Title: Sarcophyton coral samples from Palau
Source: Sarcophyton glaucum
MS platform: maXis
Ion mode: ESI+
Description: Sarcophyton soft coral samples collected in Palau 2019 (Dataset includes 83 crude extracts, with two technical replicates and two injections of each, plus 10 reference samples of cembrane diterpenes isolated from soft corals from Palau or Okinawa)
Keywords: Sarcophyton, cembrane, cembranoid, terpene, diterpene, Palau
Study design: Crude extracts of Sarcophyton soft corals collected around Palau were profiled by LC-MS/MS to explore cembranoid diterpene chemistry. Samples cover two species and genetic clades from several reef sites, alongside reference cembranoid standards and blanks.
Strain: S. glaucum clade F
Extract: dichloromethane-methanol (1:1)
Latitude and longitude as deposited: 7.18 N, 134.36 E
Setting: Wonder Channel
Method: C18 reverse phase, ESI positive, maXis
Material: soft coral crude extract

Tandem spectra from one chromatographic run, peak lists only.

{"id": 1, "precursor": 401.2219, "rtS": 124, "x": [74.8944,115.9283,133.9417,145.0735,339.1839,340.1892,341.1974,342.2020,399.2075,401.2217], "rel": [0.80,2.32,1.34,0.82,5.42,1.44,18.13,2.43,20.36,100.00]}

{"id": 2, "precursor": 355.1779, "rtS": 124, "x": [121.0732,131.0564,311.1830,327.1854,328.1907,337.1664,338.1704,339.1826,353.1623,355.1783], "rel": [1.65,1.40,4.73,5.70,1.41,4.96,1.76,8.23,1.47,100.00]}

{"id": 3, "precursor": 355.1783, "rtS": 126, "x": [171.0955,311.1863,312.1934,327.1812,328.1833,337.1654,338.1705,339.1771,353.1629,355.1777], "rel": [1.40,4.29,1.03,4.45,1.72,3.53,1.30,4.37,1.91,100.00]}

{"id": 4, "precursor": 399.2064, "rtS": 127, "x": [115.9285,147.0892,327.1530,339.1820,340.1888,341.1910,399.2064], "rel": [1.08,0.50,0.52,17.37,1.84,1.24,100.00]}

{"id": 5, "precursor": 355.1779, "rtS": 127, "x": [131.0561,159.0907,171.0939,311.1852,327.1805,328.1852,337.1651,338.1724,339.1856,355.1776], "rel": [1.11,1.17,1.21,5.63,5.58,1.70,6.86,1.90,2.82,100.00]}

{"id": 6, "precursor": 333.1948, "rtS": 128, "x": [131.0562,143.0585,155.0598,157.0743,159.0552,169.0766,175.0873,199.0904,211.1289,221.1135], "rel": [96.53,100.00,90.53,85.25,81.30,96.39,82.91,90.97,93.90,84.28]}

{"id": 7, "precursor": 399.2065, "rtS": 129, "x": [115.9284,133.9429,173.0745,339.1820,340.1855,341.1961,399.2066], "rel": [1.32,0.51,0.50,19.63,3.02,1.97,100.00]}

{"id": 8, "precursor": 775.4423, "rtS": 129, "x": [399.2064,400.2096,401.2181,402.2250], "rel": [100.00,24.99,10.20,2.14]}

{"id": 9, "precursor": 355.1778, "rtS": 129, "x": [133.0719,145.0729,147.0911,151.0858,179.0677,311.1842,327.1804,337.1645,339.1808,355.1781], "rel": [2.61,4.44,2.74,2.84,2.17,2.45,4.87,8.00,12.81,100.00]}

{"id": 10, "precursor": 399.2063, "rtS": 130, "x": [115.9284,133.9421,145.0742,247.9139,339.1833,340.1847,341.1959,355.1769,393.9563,399.2060], "rel": [3.19,2.24,1.86,1.23,18.76,4.43,3.66,1.66,1.35,100.00]}

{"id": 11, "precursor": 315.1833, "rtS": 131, "x": [105.0375,119.0556,131.0572,143.0592,145.0739,147.0900,157.0760,163.0866,195.0948,209.1128], "rel": [98.29,100.00,86.77,75.63,94.73,72.22,77.78,91.46,71.29,68.46]}

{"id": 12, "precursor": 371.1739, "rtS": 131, "x": [120.9953,146.0437,198.0799,213.0702,230.0735,296.1241,297.1278,355.1775,369.1932,371.1740], "rel": [3.34,4.94,29.20,4.20,3.73,100.00,16.08,3.90,3.46,15.95]}

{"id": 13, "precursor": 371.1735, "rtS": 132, "x": [146.0417,198.0802,199.0833,230.0727,295.1189,296.1252,297.1276,313.1297,355.1756,371.1733], "rel": [3.97,33.45,2.82,6.46,3.09,100.00,13.78,3.22,4.67,14.83]}

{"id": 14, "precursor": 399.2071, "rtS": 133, "x": [115.9284,130.9738,133.9421,339.1816,341.1978,356.1838,357.1937,367.1442,368.1439,399.2053], "rel": [12.03,6.50,9.61,16.74,7.88,5.57,5.67,9.02,5.01,100.00]}

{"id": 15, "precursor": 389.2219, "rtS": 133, "x": [105.0392,339.1829,340.1878,341.1690,357.1922,359.1795,371.1867,387.1702,387.2073,389.2207], "rel": [5.42,52.00,7.00,6.82,17.43,12.90,7.81,8.15,29.93,100.00]}

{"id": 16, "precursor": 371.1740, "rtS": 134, "x": [176.0589,198.0797,203.0794,230.0700,245.9209,295.1171,296.1234,297.1270,353.1592,371.1732], "rel": [4.99,33.62,4.55,9.38,4.66,6.04,100.00,10.73,5.08,28.30]}

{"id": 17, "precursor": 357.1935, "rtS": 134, "x": [131.0565,145.0787,157.0784,171.0916,185.0754,197.1118,339.1809,340.1841,355.1795,357.1927], "rel": [4.74,5.64,4.97,6.95,5.41,10.65,42.65,7.09,50.15,100.00]}

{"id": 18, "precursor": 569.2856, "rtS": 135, "x": [226.9340,251.1063,296.1274,357.1919,391.1640,525.2941,541.2865,569.2863], "rel": [3.38,4.92,5.06,4.27,4.22,6.94,3.38,100.00]}

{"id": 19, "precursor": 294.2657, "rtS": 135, "x": [85.0298,105.0381,107.0546,109.0701,119.0558,133.0731,147.0900,161.1080,217.1763,294.2656], "rel": [10.83,9.36,6.70,8.67,11.04,7.78,7.43,23.23,5.98,100.00]}

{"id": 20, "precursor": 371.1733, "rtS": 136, "x": [100.9388,149.0725,198.0827,203.0843,271.9148,296.1255,297.9792,353.9478,355.1794,371.1746], "rel": [9.43,10.66,16.60,13.27,9.64,40.60,9.79,11.68,16.47,100.00]}

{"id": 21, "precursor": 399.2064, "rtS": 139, "x": [115.9285,121.0372,133.9413,247.9159,339.1815,340.1848,341.1938,355.1783,357.1958,399.2061], "rel": [7.19,2.41,5.03,2.52,35.11,6.16,3.32,2.59,2.98,100.00]}

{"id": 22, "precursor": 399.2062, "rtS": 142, "x": [95.0161,107.0509,113.9338,115.9283,133.9404,167.9757,339.1821,340.1835,341.1962,399.2061], "rel": [2.12,1.72,2.10,8.76,3.58,2.17,23.47,2.00,5.14,100.00]}

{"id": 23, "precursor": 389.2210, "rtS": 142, "x": [161.0716,339.1805,340.1854,357.1936,358.1967,359.1817,371.1798,387.1651,387.2069,389.2209], "rel": [4.73,81.59,15.41,49.39,8.03,6.73,7.97,9.83,11.04,100.00]}

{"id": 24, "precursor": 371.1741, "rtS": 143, "x": [100.9394,138.9587,307.9783,313.9334,327.1833,353.1637,355.1787,369.1562,369.3116,371.1729], "rel": [5.38,4.27,4.47,4.10,5.38,7.84,6.52,8.18,3.84,100.00]}

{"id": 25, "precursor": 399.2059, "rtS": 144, "x": [113.9326,115.9295,133.9423,194.9163,247.9157,339.1833,340.1853,341.2014,357.1917,399.2057], "rel": [3.73,5.95,5.69,2.80,2.84,26.78,3.32,3.66,4.09,100.00]}

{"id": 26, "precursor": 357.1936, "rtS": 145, "x": [119.0542,145.0733,157.0728,159.0909,183.0939,339.1820,340.1844,341.1941,355.1751,357.1938], "rel": [8.32,15.87,6.29,10.55,9.58,72.17,12.87,35.64,24.15,100.00]}

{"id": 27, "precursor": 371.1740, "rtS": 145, "x": [105.0377,107.0541,209.1105,247.9168,265.9289,337.1627,355.1776,369.1945,369.3148,371.1735], "rel": [8.04,12.28,7.78,9.84,9.39,15.82,13.50,13.12,9.33,100.00]}

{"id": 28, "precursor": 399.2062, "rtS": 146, "x": [115.9268,133.9426,157.0826,175.0862,201.1045,339.1809,340.1893,357.1949,393.9587,399.2059], "rel": [7.42,6.65,2.21,2.26,2.26,21.69,2.67,2.38,4.39,100.00]}

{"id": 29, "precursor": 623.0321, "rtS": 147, "x": [331.9430,393.9629,413.9714,415.9654,455.9816,475.9901,477.9851,540.0038,558.0153,623.0322], "rel": [10.45,16.60,12.00,10.31,15.54,19.78,33.04,83.26,27.74,100.00]}

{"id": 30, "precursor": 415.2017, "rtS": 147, "x": [133.0720,145.0745,337.1642,355.1395,355.1788,356.1787,357.1969,395.2042,413.1854,415.2020], "rel": [8.36,11.61,24.29,10.68,57.08,12.21,24.49,8.23,16.13,100.00]}

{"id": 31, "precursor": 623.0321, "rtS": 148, "x": [331.9422,393.9619,413.9682,415.9644,455.9825,475.9889,477.9847,540.0035,558.0149,623.0324], "rel": [8.84,18.43,10.50,11.31,15.27,19.38,32.43,77.95,25.76,100.00]}

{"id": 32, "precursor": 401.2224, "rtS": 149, "x": [115.9268,133.9404,149.0717,339.1813,340.1897,341.1992,342.2032,383.1753,399.2059,401.2212], "rel": [1.08,0.72,0.68,2.54,1.06,14.75,4.81,0.75,6.16,100.00]}

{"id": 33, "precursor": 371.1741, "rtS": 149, "x": [157.0749,183.0948,247.9169,255.1266,269.9207,325.1244,337.1635,355.1771,369.3154,371.1735], "rel": [14.99,16.10,13.48,14.59,14.18,13.38,20.42,32.10,16.10,100.00]}

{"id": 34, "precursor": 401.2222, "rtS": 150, "x": [115.9289,121.0719,133.9433,339.1850,341.1980,342.2016,385.1898,399.1684,399.2065,401.2219], "rel": [2.29,0.70,0.71,1.86,17.50,3.84,0.78,0.77,3.74,100.00]}

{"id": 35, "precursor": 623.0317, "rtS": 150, "x": [393.9625,413.9718,415.9660,455.9812,475.9881,477.9858,540.0032,541.0068,558.0148,623.0319], "rel": [15.44,7.69,8.81,13.01,13.46,28.42,72.36,9.32,24.91,100.00]}

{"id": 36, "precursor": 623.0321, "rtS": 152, "x": [393.9630,413.9690,415.9650,455.9823,475.9886,477.9849,540.0027,541.0054,558.0154,623.0317], "rel": [17.80,11.81,11.32,16.20,17.86,31.72,81.85,10.39,27.99,100.00]}

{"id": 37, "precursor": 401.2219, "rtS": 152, "x": [115.9281,119.0541,133.9436,339.1443,339.1825,341.1977,342.2014,399.1660,399.2051,401.2214], "rel": [1.96,1.58,1.73,4.24,5.51,15.48,1.95,2.45,9.99,100.00]}

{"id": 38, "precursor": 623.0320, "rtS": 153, "x": [331.9424,393.9631,413.9699,415.9662,455.9825,475.9892,477.9851,540.0035,558.0144,623.0323], "rel": [9.94,17.40,11.00,10.34,15.19,18.46,30.66,79.29,25.30,100.00]}

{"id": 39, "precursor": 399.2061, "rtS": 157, "x": [107.0536,115.9283,155.0626,173.0718,197.1124,339.1819,340.1870,341.1903,357.1931,399.2065], "rel": [1.03,1.31,1.01,0.95,1.98,32.59,5.72,2.71,3.01,100.00]}

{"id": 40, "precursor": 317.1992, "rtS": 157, "x": [107.0536,119.0549,131.0561,133.0726,143.0596,145.0750,147.0896,159.0910,171.0925,197.1113], "rel": [70.75,99.22,73.34,86.23,80.18,91.55,83.30,100.00,86.43,77.44]}

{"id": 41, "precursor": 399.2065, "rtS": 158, "x": [115.9291,133.9417,339.1812,340.1855,341.1954,343.1693,357.1917,359.2160,397.1820,399.2057], "rel": [3.44,2.59,29.25,3.56,2.91,1.56,2.61,1.29,1.53,100.00]}

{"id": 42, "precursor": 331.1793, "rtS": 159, "x": [105.0386,109.0328,119.0550,131.0576,135.0521,145.0731,149.0703,159.0903,163.0873,331.1779], "rel": [23.78,20.30,19.57,31.86,100.00,26.78,29.71,17.94,33.67,18.51]}

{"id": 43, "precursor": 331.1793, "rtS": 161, "x": [93.0364,105.0375,109.0325,133.0735,135.0529,145.0740,149.0697,157.0762,161.0710,163.0873], "rel": [23.22,35.72,23.90,22.53,100.00,42.48,38.48,28.98,28.34,27.22]}

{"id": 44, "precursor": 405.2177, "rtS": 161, "x": [219.0792,329.1985,341.1637,345.1572,357.1922,371.2080,373.1891,374.1933,403.2026,405.2166], "rel": [53.96,25.20,18.77,44.56,43.99,14.76,100.00,14.82,18.86,30.96]}

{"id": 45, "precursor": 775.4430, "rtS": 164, "x": [399.2065,400.2095,401.2195,403.2019], "rel": [100.00,24.07,10.23,2.36]}

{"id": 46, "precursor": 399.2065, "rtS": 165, "x": [115.9285,130.9747,145.0733,171.0944,243.1176,303.1437,339.1820,340.1861,341.1973,399.2064], "rel": [0.75,0.69,1.01,0.62,1.07,2.66,10.66,1.88,2.76,100.00]}

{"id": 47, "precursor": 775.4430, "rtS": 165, "x": [355.1782,385.1901,387.1671,397.1878,399.2056,400.2087,401.2204,402.2276,403.2008,415.2004], "rel": [3.56,2.28,3.22,2.30,100.00,24.35,26.51,5.67,3.45,7.63]}

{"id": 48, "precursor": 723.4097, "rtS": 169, "x": [355.1780,356.1815,357.1926,371.1743,372.1774,373.1891,374.1936,387.1696,389.1860,721.3930], "rel": [20.13,8.04,12.11,32.81,8.87,100.00,24.95,14.25,13.73,6.99]}

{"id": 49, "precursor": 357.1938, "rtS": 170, "x": [143.0564,145.0731,329.1942,337.1684,338.1643,339.1818,340.1848,341.2054,355.1786,357.1937], "rel": [0.92,1.12,0.87,3.23,1.06,8.70,1.08,1.22,14.87,100.00]}

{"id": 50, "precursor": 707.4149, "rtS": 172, "x": [355.1781,356.1801,357.1936,358.1974,359.2052,371.1738,373.1894,374.1927,375.1977], "rel": [15.71,3.31,19.60,5.38,2.15,5.83,100.00,22.55,4.18]}

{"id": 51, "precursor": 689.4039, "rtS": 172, "x": [337.1669,353.1614,355.1783,356.1823,357.1939,358.1972,359.2076,371.1724,373.1901], "rel": [3.48,2.40,69.09,15.81,100.00,21.66,7.39,3.20,4.05]}

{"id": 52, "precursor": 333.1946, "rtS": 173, "x": [105.0377,119.0552,131.0579,133.0729,135.0526,145.0742,149.0696,157.0751,159.0913,187.0895], "rel": [24.68,24.79,32.23,29.76,26.25,34.79,100.00,28.12,26.81,23.14]}

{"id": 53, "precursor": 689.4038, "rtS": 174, "x": [339.1806,343.2133,353.1631,355.1786,356.1798,357.1942,358.1967,359.2099,371.1747,373.1888], "rel": [9.74,7.17,16.06,48.10,11.98,100.00,21.53,14.26,7.51,10.26]}

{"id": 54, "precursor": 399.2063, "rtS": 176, "x": [107.0532,115.9288,123.0887,173.0721,339.1819,340.1845,341.1943,357.1934,397.1972,399.2061], "rel": [1.64,3.52,1.83,1.74,25.54,7.51,1.64,1.84,2.15,100.00]}

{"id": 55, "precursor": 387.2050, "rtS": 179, "x": [217.0640,243.0447,341.1273,341.1647,357.1890,369.1954,370.1667,370.1998,385.1876,387.2054], "rel": [3.10,2.11,3.30,2.77,2.42,6.99,2.43,1.99,11.47,100.00]}

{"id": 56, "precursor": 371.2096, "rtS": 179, "x": [169.0746,219.0788,259.1165,313.1280,327.1829,339.1813,340.1828,353.1614,355.1769,371.2093], "rel": [1.76,2.82,2.70,3.10,2.16,9.38,1.72,2.82,3.36,100.00]}

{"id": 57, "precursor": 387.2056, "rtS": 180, "x": [199.0881,217.0640,243.0438,327.1051,341.1307,359.1788,369.1927,385.1541,385.1885,387.2061], "rel": [4.76,4.50,4.82,4.40,4.58,5.95,4.14,11.25,14.36,100.00]}

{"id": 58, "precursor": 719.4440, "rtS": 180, "x": [355.1777,369.1592,371.1737,371.2090,372.2122,373.1881,385.1538,385.1874,387.1675,387.2054], "rel": [30.69,26.22,100.00,85.69,28.00,29.57,67.24,26.64,27.56,65.23]}

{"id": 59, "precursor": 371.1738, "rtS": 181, "x": [133.0362,145.0768,159.0945,161.0728,219.0790,339.1841,353.1648,355.1756,369.1569,371.1739], "rel": [3.41,2.89,3.08,2.98,9.77,4.33,5.05,7.71,17.44,100.00]}

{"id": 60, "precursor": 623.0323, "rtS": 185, "x": [393.9630,413.9699,415.9664,455.9828,475.9899,477.9846,540.0034,541.0052,558.0150,623.0317], "rel": [16.03,10.87,10.05,16.68,17.97,30.46,79.43,9.18,27.47,100.00]}

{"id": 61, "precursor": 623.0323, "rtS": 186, "x": [393.9630,413.9706,415.9648,455.9823,475.9895,477.9852,540.0037,541.0064,558.0151,623.0317], "rel": [20.04,13.83,11.55,18.48,17.79,33.59,83.05,10.86,28.78,100.00]}

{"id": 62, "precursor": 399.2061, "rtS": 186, "x": [163.0506,189.1094,337.1696,339.1479,339.1823,340.1848,341.1949,357.1913,397.1899,399.2061], "rel": [0.54,0.50,0.52,0.83,19.91,3.14,1.30,0.93,2.04,100.00]}

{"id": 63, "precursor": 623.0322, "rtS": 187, "x": [393.9622,413.9686,415.9661,455.9828,475.9904,477.9852,540.0035,541.0073,558.0145,623.0318], "rel": [19.07,12.94,11.50,17.42,18.83,32.08,84.87,9.71,27.35,100.00]}

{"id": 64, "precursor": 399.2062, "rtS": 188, "x": [115.9285,119.0552,147.0932,303.1452,339.1461,339.1819,340.1853,341.1973,397.1918,399.2074], "rel": [3.48,1.92,1.80,2.13,2.71,20.15,5.29,8.27,3.73,100.00]}

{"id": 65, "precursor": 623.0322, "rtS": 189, "x": [331.9429,393.9633,413.9705,415.9677,455.9829,475.9898,477.9850,540.0041,558.0151,623.0323], "rel": [9.68,15.51,9.63,11.21,14.35,15.66,29.57,82.37,23.98,100.00]}

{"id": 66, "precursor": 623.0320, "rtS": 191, "x": [393.9620,413.9706,415.9668,455.9823,475.9894,477.9852,540.0038,541.0055,558.0154,623.0319], "rel": [18.92,9.79,11.76,14.51,18.55,31.76,81.61,8.53,24.25,100.00]}

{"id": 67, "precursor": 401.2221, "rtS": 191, "x": [133.9418,157.0767,159.0879,339.1813,340.1925,341.1968,357.1944,383.1739,399.2046,401.2217], "rel": [4.16,4.42,3.75,13.66,3.81,10.93,3.45,10.86,41.92,100.00]}

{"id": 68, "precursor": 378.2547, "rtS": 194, "x": [151.0493,163.0507,165.0662,177.0681,191.0840,203.0860,273.1693,283.1547,301.1669,333.1949], "rel": [41.97,72.46,100.00,53.71,24.06,60.60,28.10,30.66,50.15,76.86]}

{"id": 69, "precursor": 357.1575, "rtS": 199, "x": [145.0744,169.0764,183.0934,195.0957,197.1114,257.1373,297.1327,298.1363,355.1775,357.1568], "rel": [3.67,4.82,3.39,3.81,4.09,5.30,100.00,12.65,6.87,76.90]}

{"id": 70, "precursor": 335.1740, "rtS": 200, "x": [119.0551,145.0741,155.0592,157.0753,159.0914,161.0712,169.0772,197.1112,211.1287,257.1371], "rel": [59.86,74.37,51.90,59.47,56.10,69.38,60.84,62.40,56.64,100.00]}

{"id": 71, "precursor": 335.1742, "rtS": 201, "x": [105.0373,107.0531,119.0546,131.0575,133.0729,157.0766,159.0914,161.0708,211.1280,257.1382], "rel": [81.35,97.90,75.83,80.76,87.60,94.34,79.69,92.68,96.68,100.00]}

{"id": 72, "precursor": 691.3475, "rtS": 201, "x": [297.1320,298.1363,355.1766,356.1818,357.1576,358.1603,359.1662,359.2077,373.1927,385.1902], "rel": [22.41,4.23,19.26,4.97,100.00,19.84,2.63,5.68,3.69,3.60]}

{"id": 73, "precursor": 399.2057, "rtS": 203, "x": [131.0564,197.1101,297.1331,339.1820,340.1854,341.1972,357.1556,379.1807,397.1901,399.2065], "rel": [3.12,3.50,5.31,40.97,6.68,10.78,3.96,4.67,7.16,100.00]}

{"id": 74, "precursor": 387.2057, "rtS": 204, "x": [131.0572,143.0583,341.1930,357.1893,367.1753,369.1868,385.1906,387.2046], "rel": [5.39,2.19,2.42,2.05,3.42,2.38,100.00,50.15]}

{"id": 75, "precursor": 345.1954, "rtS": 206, "x": [159.0538,169.0777,183.0949,187.0896,197.1102,213.1078,239.1619,267.1605,285.1708,343.2128], "rel": [70.70,92.29,68.12,86.57,89.06,71.78,69.04,100.00,99.76,73.68]}

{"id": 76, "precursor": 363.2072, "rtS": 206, "x": [159.0551,159.0916,169.0770,183.0938,187.0897,211.1274,239.1619,249.1470,267.1591,285.1701], "rel": [54.44,53.08,95.02,52.20,68.95,53.61,48.14,50.78,88.28,100.00]}

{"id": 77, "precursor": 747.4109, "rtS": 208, "x": [357.1932,371.1740,373.1864,385.1899,386.1931,387.2037,389.2203,399.2039,413.1866,415.2027], "rel": [10.52,4.41,3.19,100.00,24.99,8.01,3.13,4.19,10.05,3.68]}

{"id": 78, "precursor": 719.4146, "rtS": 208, "x": [339.1829,343.2115,355.1777,357.1935,358.1982,385.1904,386.1929,387.2011,389.2220,399.2079], "rel": [5.45,6.54,4.46,27.25,6.95,100.00,23.56,9.67,5.05,5.75]}

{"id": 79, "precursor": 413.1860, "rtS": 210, "x": [159.0895,309.1665,337.1557,345.2313,351.1436,353.1611,354.1682,355.1787,411.1656,413.1858], "rel": [4.65,4.71,5.30,4.44,7.07,75.88,19.20,12.65,4.81,100.00]}

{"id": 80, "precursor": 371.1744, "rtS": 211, "x": [121.0723,145.0710,157.0735,159.0907,327.1435,329.1598,355.1770,369.1564,369.1932,371.1731], "rel": [5.04,3.51,3.33,3.69,5.47,4.28,6.05,7.70,5.47,100.00]}

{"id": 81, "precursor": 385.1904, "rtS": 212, "x": [145.0729,147.0909,341.1977,346.2356,357.1991,367.1802,368.1820,383.1706,383.2096,385.1894], "rel": [2.15,2.16,4.00,2.11,2.35,7.07,2.92,4.21,1.89,100.00]}

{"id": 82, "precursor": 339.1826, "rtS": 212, "x": [91.0191,105.0386,117.0389,119.0546,135.0858,145.0741,157.0743,171.0922,187.1263,339.1820], "rel": [10.46,13.51,8.04,12.59,9.67,8.87,9.63,8.65,9.23,100.00]}

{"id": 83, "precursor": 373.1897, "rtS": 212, "x": [145.0745,195.0951,203.0839,211.1270,219.0799,251.1624,329.1607,341.2004,371.1712,373.1905], "rel": [7.50,6.79,7.40,7.20,7.93,6.43,10.11,9.38,24.55,100.00]}

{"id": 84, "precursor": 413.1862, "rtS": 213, "x": [143.0597,159.0918,351.1469,353.1618,354.1633,355.1725,356.1811,371.1751,411.1702,413.1870], "rel": [1.53,1.96,8.42,67.68,11.26,1.60,1.73,3.12,11.92,100.00]}

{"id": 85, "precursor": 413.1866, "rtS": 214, "x": [335.1488,345.2273,351.1459,353.1620,354.1663,355.1735,357.1921,371.1720,411.1698,413.1862], "rel": [1.59,1.97,4.92,37.06,6.73,3.39,1.70,2.22,2.99,100.00]}

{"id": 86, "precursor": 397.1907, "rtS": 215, "x": [157.0765,279.1196,319.1550,337.1659,338.1386,339.1458,340.1474,357.1914,379.1803,397.1902], "rel": [3.20,2.79,2.88,13.09,8.87,31.71,6.99,2.77,2.22,100.00]}

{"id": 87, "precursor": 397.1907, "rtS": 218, "x": [133.0733,171.0930,319.1536,337.1658,338.1711,339.1454,339.1818,357.1943,379.1781,397.1904], "rel": [1.61,1.42,2.83,11.59,1.69,4.71,2.10,2.90,2.59,100.00]}

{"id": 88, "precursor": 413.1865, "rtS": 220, "x": [133.0748,147.0891,157.0769,309.1706,353.1627,354.1645,355.1775,357.1973,369.1931,413.1863], "rel": [2.25,2.32,3.20,8.38,87.35,16.97,11.65,2.37,4.41,100.00]}

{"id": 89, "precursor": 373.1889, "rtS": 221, "x": [119.0537,143.0592,155.0606,157.0752,159.0911,211.1275,317.1616,371.1744,371.2133,373.1895], "rel": [11.18,7.70,9.18,13.40,7.64,7.48,13.29,14.86,10.08,100.00]}

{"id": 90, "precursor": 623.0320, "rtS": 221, "x": [393.9625,413.9700,415.9655,455.9815,475.9901,477.9851,540.0039,541.0042,558.0159,623.0317], "rel": [19.77,12.91,10.64,15.20,17.88,33.21,84.31,10.03,26.86,100.00]}

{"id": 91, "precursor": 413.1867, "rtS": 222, "x": [309.1700,343.2097,353.1620,354.1659,355.1775,356.1811,369.1985,371.1709,411.2096,413.1860], "rel": [11.45,3.22,71.73,16.96,28.76,3.10,3.22,4.47,4.08,100.00]}

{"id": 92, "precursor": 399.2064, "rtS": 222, "x": [171.0930,319.1575,337.1664,339.1825,340.1855,341.1974,357.1922,379.1780,397.1907,399.2057], "rel": [2.19,2.35,4.89,29.00,6.60,6.61,2.25,2.72,22.94,100.00]}

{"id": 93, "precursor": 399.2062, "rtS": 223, "x": [337.1671,338.1681,339.1817,340.1852,341.1952,353.1964,379.1798,383.2101,397.1906,399.2058], "rel": [9.96,4.56,26.00,6.94,2.53,3.07,4.09,2.50,30.79,100.00]}

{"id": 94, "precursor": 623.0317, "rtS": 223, "x": [393.9633,413.9693,415.9660,455.9824,475.9895,477.9847,540.0042,541.0064,558.0150,623.0320], "rel": [16.70,11.97,10.33,15.78,16.37,31.49,81.82,9.14,25.71,100.00]}

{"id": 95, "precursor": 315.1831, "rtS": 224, "x": [105.0374,119.0552,131.0575,133.0728,143.0582,145.0736,147.0908,157.0747,159.0904,171.0924], "rel": [90.72,74.41,76.17,100.00,61.67,90.58,69.24,85.55,69.19,73.14]}

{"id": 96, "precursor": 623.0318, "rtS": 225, "x": [331.9434,393.9629,413.9694,415.9659,455.9835,475.9894,477.9846,540.0039,558.0159,623.0318], "rel": [11.31,18.84,12.56,11.22,15.33,16.54,30.76,84.49,28.44,100.00]}

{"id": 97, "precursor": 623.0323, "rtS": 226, "x": [331.9424,393.9633,413.9692,415.9655,455.9829,475.9898,477.9851,540.0037,558.0152,623.0317], "rel": [10.87,17.24,10.68,13.04,16.00,20.41,29.74,84.12,26.25,100.00]}

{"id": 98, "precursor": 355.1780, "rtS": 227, "x": [105.0380,131.0570,145.0750,151.0503,157.0754,181.0782,195.0958,201.1065,209.1127,355.1775], "rel": [29.10,35.96,35.40,32.20,28.10,29.59,35.08,28.56,38.55,100.00]}

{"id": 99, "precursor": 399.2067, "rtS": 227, "x": [171.0935,319.1546,321.1706,337.1664,339.1809,341.1966,379.1799,381.1948,397.1905,399.2065], "rel": [7.33,18.64,6.85,11.13,16.89,24.58,16.97,14.72,28.52,100.00]}

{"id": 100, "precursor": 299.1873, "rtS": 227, "x": [105.0379,107.0542,119.0555,131.0564,133.0729,143.0584,145.0740,157.0761,159.0915,183.0947], "rel": [84.08,78.76,82.37,83.89,72.85,90.09,100.00,85.64,74.66,87.74]}
